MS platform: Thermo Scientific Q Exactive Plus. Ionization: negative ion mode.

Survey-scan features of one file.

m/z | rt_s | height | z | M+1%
569.333 | 596 | 1.2e5 | 1 | 36
486.271 | 596 | 4.2e5 | 1 | 27
430.194 | 596 | 1.6e5 | 2 | 42
1001.499 | 597 | 1.7e5 | 1 | 56
1135.577 | 597 | 1.2e5 | 1 | 65
751.362 | 597 | 2.1e5 | 1 | 41
530.292 | 598 | 5.3e5 | 2 | 61
501.210 | 598 | 3.3e5 | 1 | 28
651.386 | 599 | 5.3e5 | 1 | 42
610.360 | 599 | 1.1e5 | 1 | 30
657.277 | 599 | 5.8e5 | 1 | 34
412.180 | 599 | 2.4e5 | 1 | 22
825.436 | 599 | 1.8e5 | 1 | 40
673.344 | 600 | 1.8e5 | 1 | 34
971.487 | 600 | 1.6e5 | 1 | 53
493.255 | 600 | 4.8e5 | 2 | 58
443.175 | 600 | 1.3e5 | 1 | 21
411.239 | 601 | 2.8e5 | 1 | 28
871.468 | 601 | 8.4e5 | 1 | 45
626.354 | 601 | 1.7e5 | 1 | 29
485.215 | 602 | 1.0e6 | 1 | 25
447.260 | 602 | 1.1e5 | 1 | 26
329.030 | 603 | 1.6e5 | 1 | 20
795.389 | 604 | 2.0e5 | 1 | 42
985.503 | 604 | 1.0e5 | 1 | 58
487.237 | 605 | 1.8e5 | 1 | 28
869.489 | 605 | 1.5e5 | 1 | 46
146.966 | 606 | 6.4e5 | - | -
524.232 | 606 | 1.6e5 | 1 | 30
514.285 | 607 | 1.5e5 | 1 | 35
915.497 | 607 | 8.0e5 | 1 | 45
453.286 | 608 | 9.4e5 | 1 | 30
678.347 | 608 | 2.7e5 | 1 | 38
673.355 | 608 | 2.5e5 | 1 | 38
629.261 | 608 | 1.8e5 | 1 | 39
695.337 | 608 | 1.2e5 | 1 | 40
822.419 | 609 | 4.2e5 | 1 | 41
527.214 | 609 | 2.8e5 | 1 | 30
624.339 | 609 | 2.5e5 | 1 | 32
509.240 | 609 | 1.8e5 | 1 | 24
839.440 | 610 | 1.8e5 | 1 | 41
281.088 | 610 | 3.1e5 | 1 | 6
913.518 | 611 | 1.1e5 | 1 | 50
563.381 | 611 | 1.6e5 | 1 | 34
411.239 | 612 | 1.1e6 | 1 | 23
428.229 | 612 | 1.7e5 | 1 | 24
480.297 | 612 | 1.2e5 | 1 | 41
509.269 | 612 | 1.1e5 | 1 | 26
788.431 | 613 | 5.0e5 | 1 | 41
959.508 | 613 | 6.1e5 | 1 | 51
811.472 | 613 | 5.5e5 | 1 | 43
101.981 | 613 | 1.6e5 | - | -
687.324 | 613 | 1.4e5 | 1 | 37
379.234 | 613 | 1.0e5 | 1 | 21
526.249 | 614 | 8.3e5 | 1 | 29
190.929 | 614 | 3.4e5 | - | -
658.327 | 614 | 1.2e5 | 1 | 43
262.621 | 614 | 1.1e5 | 2 | 30
512.269 | 615 | 3.3e5 | 1 | 26
447.260 | 615 | 3.1e5 | 1 | 23
566.284 | 615 | 1.9e5 | 2 | 56
525.235 | 615 | 1.4e5 | - | -
501.210 | 616 | 8.2e5 | 1 | 24
883.470 | 616 | 1.4e5 | 1 | 47
957.530 | 616 | 1.1e5 | 1 | 46
450.298 | 616 | 1.1e5 | 1 | 25
464.302 | 617 | 4.6e5 | 1 | 30
530.280 | 617 | 1.7e5 | 1 | 27
660.343 | 617 | 1.4e5 | 1 | 38
146.966 | 618 | 6.4e5 | - | -
822.419 | 618 | 4.5e5 | 1 | 44
460.271 | 618 | 2.1e5 | 1 | 28
1003.536 | 619 | 5.3e5 | 1 | 52
597.290 | 619 | 2.1e5 | 1 | 32
429.195 | 619 | 1.9e5 | 1 | 23
505.266 | 619 | 1.5e5 | 1 | 23
463.210 | 619 | 1.5e5 | 1 | 32
566.277 | 621 | 2.4e5 | 1 | 29
1017.530 | 621 | 2.3e5 | 1 | 55
971.523 | 621 | 2.0e5 | 1 | 60
583.267 | 621 | 1.1e5 | 1 | 27
927.499 | 622 | 1.2e5 | 1 | 50
431.138 | 622 | 2.5e5 | 1 | 20
497.276 | 622 | 1.8e5 | - | -
160.842 | 622 | 1.7e5 | - | -
480.297 | 623 | 1.3e5 | 1 | 43
788.430 | 623 | 7.8e5 | 1 | 42
511.255 | 623 | 1.5e5 | - | -
626.354 | 623 | 1.3e5 | - | -
1047.564 | 624 | 4.1e5 | 1 | 56
624.339 | 624 | 7.1e5 | 1 | 33
157.123 | 624 | 1.1e5 | 1 | 12
484.274 | 625 | 1.4e5 | 1 | 30
485.222 | 625 | 1.4e5 | 1 | 23
715.262 | 626 | 6.4e5 | 1 | 37
214.880 | 626 | 3.1e5 | - | -
728.330 | 626 | 5.1e5 | 1 | 35
607.314 | 626 | 1.8e5 | - | -
458.276 | 626 | 1.1e5 | - | -
1175.657 | 627 | 1.3e6 | 1 | 60
825.452 | 627 | 7.2e5 | 1 | 53
165.087 | 627 | 1.1e5 | - | -
128.573 | 627 | 4.6e5 | - | -
97.439 | 627 | 2.9e5 | - | -
1046.643 | 627 | 2.1e5 | 1 | 55
1192.682 | 627 | 1.8e5 | 1 | 62
514.668 | 627 | 1.8e5 | - | -
128.823 | 627 | 1.2e5 | - | -
1091.571 | 628 | 4.0e5 | 1 | 51
1051.598 | 628 | 3.6e5 | 1 | 55
1074.655 | 628 | 3.2e5 | 1 | 70
114.400 | 628 | 2.4e5 | - | -
241.899 | 628 | 1.3e5 | - | -
513.044 | 628 | 1.1e5 | - | -
582.272 | 629 | 1.3e6 | 1 | 29
349.187 | 629 | 1.1e5 | - | -
614.209 | 629 | 2.8e5 | 1 | 34
178.978 | 629 | 1.2e5 | - | -
802.409 | 629 | 1.2e5 | - | -
1133.560 | 630 | 3.4e5 | 1 | 59
738.513 | 630 | 3.2e5 | 1 | 47
599.263 | 630 | 2.4e5 | - | -
426.195 | 630 | 2.1e5 | 1 | 23
356.175 | 631 | 6.0e5 | 2 | 37
1003.535 | 631 | 2.5e5 | - | -
640.334 | 631 | 1.9e5 | - | -
713.357 | 631 | 1.6e5 | 1 | 28
772.435 | 631 | 1.6e5 | 1 | 54
1141.668 | 632 | 1.1e6 | 1 | 71
528.263 | 632 | 8.9e5 | 1 | 35
392.211 | 632 | 2.6e5 | 1 | 23
726.279 | 632 | 1.6e5 | 1 | 50
156.590 | 632 | 1.3e5 | - | -
694.341 | 633 | 1.1e6 | 1 | 37
689.349 | 633 | 3.8e5 | 1 | 37
1135.598 | 633 | 3.5e5 | 1 | 62
493.255 | 633 | 3.5e5 | 2 | 46
711.332 | 633 | 1.9e5 | 1 | 33
927.497 | 633 | 1.0e5 | 1 | 49
465.226 | 634 | 2.3e5 | 1 | 23
364.173 | 634 | 2.3e5 | 2 | 37
480.297 | 634 | 1.5e5 | 1 | 39
487.237 | 635 | 7.5e5 | 1 | 27
401.254 | 635 | 1.2e5 | 1 | 25
451.270 | 636 | 2.0e5 | 1 | 29
809.456 | 636 | 1.3e5 | 1 | 52
662.297 | 636 | 1.0e5 | 2 | 65
509.239 | 637 | 2.4e5 | 1 | 28
415.180 | 637 | 1.4e5 | 1 | 18
339.049 | 637 | 1.3e5 | 1 | 26
1179.624 | 637 | 2.3e5 | 1 | 65
411.239 | 638 | 1.7e5 | 1 | 26
1131.545 | 638 | 3.6e5 | 1 | 56
580.251 | 638 | 3.5e5 | 2 | 68
526.248 | 638 | 1.5e5 | - | -
332.041 | 639 | 7.9e5 | 1 | 16
337.033 | 639 | 6.3e5 | 1 | 17
539.098 | 639 | 6.3e5 | 1 | 33
117.034 | 639 | 2.8e5 | 1 | 8
414.976 | 639 | 1.4e5 | 1 | 28
354.062 | 639 | 3.3e5 | 1 | 18
555.093 | 639 | 2.9e5 | 1 | 30
957.543 | 640 | 1.0e6 | 1 | 55
146.966 | 640 | 9.4e5 | - | -
379.213 | 640 | 1.8e5 | 1 | 27
329.234 | 640 | 1.2e5 | 1 | 17
465.226 | 640 | 2.4e5 | 1 | 23
1091.571 | 640 | 1.9e5 | 1 | 56
84.009 | 640 | 1.1e5 | - | -
269.039 | 641 | 5.5e5 | 1 | 16
280.622 | 641 | 1.5e5 | - | -
1169.523 | 641 | 1.1e5 | 1 | 55
971.517 | 642 | 1.5e5 | 1 | 61
215.129 | 643 | 2.3e5 | 1 | 14
745.366 | 643 | 1.2e5 | 1 | 40
699.342 | 643 | 1.9e5 | 1 | 45
357.086 | 644 | 1.5e5 | 1 | 17
695.401 | 644 | 1.2e5 | 1 | 38
371.117 | 644 | 3.7e5 | 1 | 19
1135.599 | 644 | 1.3e5 | 1 | 56
427.180 | 645 | 6.8e5 | 1 | 25
469.227 | 645 | 3.1e5 | 1 | 27
464.303 | 645 | 2.5e5 | 1 | 34
313.120 | 645 | 1.0e5 | 1 | 21
89.025 | 645 | 1.3e6 | - | -
1133.561 | 646 | 6.5e5 | 1 | 60
731.386 | 646 | 4.2e5 | 1 | 39
607.314 | 646 | 2.2e5 | 1 | 39
378.102 | 647 | 2.8e5 | 1 | 20
469.281 | 648 | 1.4e5 | 1 | 24
525.270 | 648 | 4.1e5 | 1 | 26
567.318 | 648 | 1.4e5 | 1 | 28
479.265 | 648 | 1.3e5 | 1 | 28
101.981 | 650 | 2.0e5 | - | -
496.274 | 650 | 1.9e5 | 1 | 34
301.072 | 650 | 1.1e5 | 1 | 19
654.282 | 650 | 1.1e5 | 2 | 67
89.025 | 650 | 1.3e6 | - | -
487.237 | 652 | 1.1e5 | 1 | 25
443.229 | 652 | 5.1e5 | 1 | 23
